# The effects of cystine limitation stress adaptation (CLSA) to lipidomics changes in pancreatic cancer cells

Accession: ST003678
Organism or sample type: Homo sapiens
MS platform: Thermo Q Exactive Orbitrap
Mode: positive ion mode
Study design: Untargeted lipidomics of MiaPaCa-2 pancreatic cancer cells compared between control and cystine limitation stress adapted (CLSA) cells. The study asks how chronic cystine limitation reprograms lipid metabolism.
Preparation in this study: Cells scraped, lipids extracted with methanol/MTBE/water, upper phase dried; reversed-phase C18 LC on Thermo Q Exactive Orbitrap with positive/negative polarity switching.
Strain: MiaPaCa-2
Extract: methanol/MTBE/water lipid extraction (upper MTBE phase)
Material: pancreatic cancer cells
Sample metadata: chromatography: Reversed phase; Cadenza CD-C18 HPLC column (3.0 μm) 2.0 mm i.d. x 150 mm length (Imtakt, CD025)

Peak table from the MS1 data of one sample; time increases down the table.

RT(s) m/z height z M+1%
1619 552.3385 4.5e5 - -
1619 452.2857 4.4e5 - -
1619 230.2115 4.1e5 - -
1619 494.3324 3.8e5 - -
1619 389.2730 3.5e5 - -
1619 388.2332 3.5e5 - -
1622 967.8207 4.2e6 1 62
1622 938.8214 2.0e6 - -
1622 1052.8639 1.4e6 1 51
1622 907.7791 1.2e6 - -
1622 464.2857 7.2e5 - -
1622 953.8898 5.4e5 - -
1624 926.8168 3.5e6 1 52
1624 910.7853 1.5e6 - -
1624 446.2749 7.5e5 - -
1627 816.7080 2.3e6 1 73
1627 894.8101 1.6e6 - -
1627 979.9076 9.3e5 - -
1627 223.2169 8.3e5 - -
1630 329.0052 8.9e5 - -
1633 996.8016 4.0e6 1 79
1633 849.7736 3.6e6 - -
1633 924.8206 2.7e6 - -
1633 145.1781 1.2e6 - -
1633 141.1386 1.0e6 - -
1635 854.7446 5.6e6 - -
1635 860.7700 5.2e6 1 51
1635 1054.8791 3.2e6 1 101
1635 1028.8627 2.5e6 1 70
1635 1040.8640 1.3e6 - -
1635 1026.8479 1.1e6 - -
1635 868.7953 9.2e5 1 44
1635 986.8145 8.8e5 - -
1635 450.2699 8.0e5 - -
1635 1001.8364 4.1e5 - -
1638 1390.9760 4.2e6 1 60
1638 808.7393 4.1e6 - -
1638 822.7544 3.2e6 1 58
1638 419.3158 7.8e5 - -
1640 962.8176 5.7e6 1 58
1640 990.8482 4.2e6 - -
1640 824.7696 4.0e6 - -
1640 976.8326 3.5e6 1 70
1640 882.7547 2.2e6 1 79
1640 223.0965 6.3e5 - -
1643 936.8016 5.7e6 1 85
1643 724.6817 5.6e6 1 44
1643 886.7863 4.2e6 - -
1643 951.8203 2.9e6 - -
1643 856.7383 2.1e6 1 43
1643 348.2016 3.7e5 - -
1646 1030.8797 5.5e6 1 71
1646 1056.8956 3.0e6 1 93
1646 988.8327 2.3e6 1 70
1646 1016.8636 2.2e6 1 78
1646 1002.8480 1.7e6 1 89
1646 181.1700 1.2e6 - -
1646 1014.8467 1.1e6 - -
1646 320.2069 9.3e5 - -
1646 464.2859 7.0e5 - -
1646 185.1731 3.6e5 - -
1648 197.2013 1.8e6 - -
1648 374.2537 1.4e6 - -
1648 221.1173 1.3e6 - -
1648 376.2697 1.2e6 - -
1648 180.1384 1.1e6 - -
1648 173.2094 1.1e6 - -
1648 149.0233 9.6e5 - -
1648 178.1591 8.5e5 - -
1648 199.2170 3.8e5 - -
1651 698.6660 3.1e6 - -
1651 383.3309 2.6e6 - -
1651 892.8251 1.6e6 - -
1651 169.1700 1.6e6 - -
1651 420.2595 1.5e6 - -
1651 360.2381 1.4e6 - -
1653 998.8170 5.2e6 1 55
1653 1018.8791 4.0e6 1 88
1653 865.8048 3.5e6 - -
1653 991.8519 2.7e6 - -
1653 390.2489 1.8e6 - -
1653 1083.9146 1.5e6 - -
1653 1082.9121 1.2e6 - -
1653 183.1857 1.2e6 - -
1653 1042.8777 9.4e5 - -
1655 934.7850 3.6e6 1 84
1655 885.7733 3.2e6 - -
1655 171.1492 1.3e6 - -
1658 908.7698 5.0e6 1 52
1658 1058.9088 1.3e6 - -
1661 933.8591 2.4e6 - -
1661 712.6027 1.5e6 - -
1664 1001.8350 2.4e6 - -
1668 936.8016 2.8e6 1 86
1670 978.8462 4.8e6 1 78
1670 965.8354 4.5e6 - -
1670 824.7721 4.4e6 - -
1670 213.2326 1.7e6 - -
1670 166.1226 1.6e6 - -
1670 872.8153 9.5e5 - -
